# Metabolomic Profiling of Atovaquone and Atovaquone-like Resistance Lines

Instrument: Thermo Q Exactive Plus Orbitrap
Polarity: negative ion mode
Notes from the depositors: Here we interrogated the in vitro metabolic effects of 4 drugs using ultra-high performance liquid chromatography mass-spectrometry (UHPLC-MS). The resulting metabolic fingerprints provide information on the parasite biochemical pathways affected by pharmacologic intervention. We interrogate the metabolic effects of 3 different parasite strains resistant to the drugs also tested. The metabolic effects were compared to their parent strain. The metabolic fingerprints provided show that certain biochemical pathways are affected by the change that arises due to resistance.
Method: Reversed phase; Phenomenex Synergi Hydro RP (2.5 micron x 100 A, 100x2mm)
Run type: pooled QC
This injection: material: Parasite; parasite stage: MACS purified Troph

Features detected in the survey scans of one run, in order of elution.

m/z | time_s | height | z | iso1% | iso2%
206.109 | 868 | 1.3e5 | - | - | -
219.058 | 868 | 8.8e4 | - | - | -
404.266 | 869 | 4.6e5 | - | - | -
159.122 | 869 | 4.2e5 | - | - | -
159.077 | 869 | 1.9e5 | - | - | -
159.127 | 869 | 1.7e5 | - | - | -
356.147 | 869 | 1.4e5 | - | - | -
399.095 | 869 | 1.0e5 | - | - | -
258.139 | 869 | 9.4e4 | - | - | -
207.101 | 869 | 8.6e4 | - | - | -
202.113 | 869 | 2.9e5 | - | - | -
223.116 | 869 | 1.1e5 | - | - | -
185.099 | 869 | 9.2e4 | - | - | -
238.978 | 869 | 9.0e4 | - | - | -
259.136 | 870 | 3.9e5 | 1 | 14 | -
269.137 | 870 | 2.4e5 | - | - | -
368.244 | 870 | 1.4e5 | - | - | -
343.099 | 870 | 1.0e5 | - | - | -
265.127 | 870 | 5.1e5 | - | - | -
317.092 | 870 | 5.1e5 | 1 | 14 | -
326.202 | 870 | 4.5e5 | 1 | 11 | 79
116.929 | 870 | 4.3e5 | - | - | -
358.224 | 870 | 3.7e5 | 1 | 18 | -
217.061 | 870 | 3.1e5 | - | - | -
247.116 | 870 | 3.0e5 | - | - | -
204.109 | 870 | 3.0e5 | - | - | -
183.102 | 870 | 2.8e5 | - | - | -
195.079 | 870 | 2.5e5 | - | - | -
417.181 | 870 | 2.4e5 | 1 | 19 | -
221.120 | 870 | 2.4e5 | - | - | -
317.197 | 870 | 2.2e5 | 1 | 23 | -
264.131 | 870 | 2.2e5 | - | - | -
517.269 | 870 | 1.9e5 | 1 | 32 | -
523.286 | 870 | 1.8e5 | 1 | 29 | -
423.198 | 870 | 1.7e5 | - | - | -
257.080 | 870 | 1.6e5 | - | - | -
248.116 | 870 | 1.6e5 | - | - | -
255.090 | 870 | 1.5e5 | - | - | -
246.120 | 870 | 1.3e5 | - | - | -
217.125 | 870 | 1.2e5 | - | - | -
535.242 | 870 | 1.2e5 | - | - | -
652.194 | 870 | 1.1e5 | - | - | -
285.132 | 870 | 1.1e5 | - | - | -
279.062 | 870 | 1.1e5 | - | - | -
405.269 | 870 | 9.7e4 | - | - | -
123.120 | 870 | 9.4e4 | - | - | -
263.150 | 870 | 8.8e4 | - | - | -
249.112 | 871 | 2.6e5 | - | - | -
670.329 | 871 | 1.3e5 | 2 | 67 | -
339.179 | 871 | 1.8e5 | 1 | 21 | -
158.817 | 871 | 1.1e5 | 2 | 35 | -
335.208 | 871 | 8.6e4 | - | - | -
159.124 | 872 | 4.7e5 | - | - | -
239.090 | 872 | 2.4e5 | - | - | -
159.129 | 872 | 9.4e4 | - | - | -
159.082 | 874 | 4.0e5 | - | - | -
395.111 | 874 | 3.0e5 | 1 | 16 | -
315.182 | 874 | 2.3e5 | 1 | 13 | -
231.087 | 874 | 1.8e5 | - | - | -
525.235 | 874 | 1.3e5 | - | - | -
237.074 | 874 | 1.2e5 | - | - | -
603.262 | 874 | 2.7e5 | 1 | 35 | -
446.349 | 874 | 1.9e5 | 1 | 25 | -
337.164 | 874 | 1.0e5 | - | - | -
453.213 | 875 | 5.1e5 | 1 | 27 | -
123.618 | 875 | 3.6e5 | - | - | -
429.086 | 875 | 2.8e5 | 1 | 15 | -
512.323 | 875 | 2.4e5 | 1 | 29 | -
595.276 | 875 | 1.4e5 | 1 | 42 | -
655.298 | 875 | 1.3e5 | 1 | 30 | -
179.471 | 875 | 9.0e4 | - | - | -
171.012 | 875 | 8.6e4 | - | - | -
163.061 | 875 | 6.5e5 | 1 | 7 | -
360.130 | 875 | 6.0e5 | 1 | 19 | -
584.381 | 875 | 5.7e5 | 1 | 31 | 6
439.159 | 875 | 3.6e5 | 1 | 18 | -
397.060 | 875 | 2.0e5 | - | - | -
401.182 | 875 | 1.9e5 | 1 | 26 | -
327.179 | 876 | 6.3e5 | 1 | 19 | -
159.115 | 876 | 1.7e5 | - | - | -
683.166 | 876 | 1.2e5 | 1 | 37 | -
303.076 | 877 | 1.2e5 | - | - | -
432.333 | 877 | 1.1e5 | - | - | -
309.093 | 877 | 9.6e4 | - | - | -
313.163 | 877 | 1.9e5 | - | - | -
341.079 | 877 | 1.4e5 | - | - | -
313.183 | 877 | 1.4e5 | - | - | -
159.082 | 877 | 1.4e5 | - | - | -
213.075 | 877 | 1.2e5 | - | - | -
443.213 | 877 | 8.8e4 | - | - | -
291.181 | 878 | 4.3e5 | 1 | 15 | -
251.111 | 878 | 2.2e5 | - | - | -
191.090 | 878 | 1.6e5 | - | - | -
189.094 | 878 | 1.5e5 | - | - | -
250.115 | 878 | 1.2e5 | - | - | -
186.077 | 878 | 9.2e4 | - | - | -
374.255 | 878 | 4.3e5 | 1 | 22 | -
258.098 | 878 | 2.7e5 | 1 | 19 | -
401.339 | 878 | 2.5e5 | - | - | -
191.092 | 878 | 1.4e5 | - | - | -
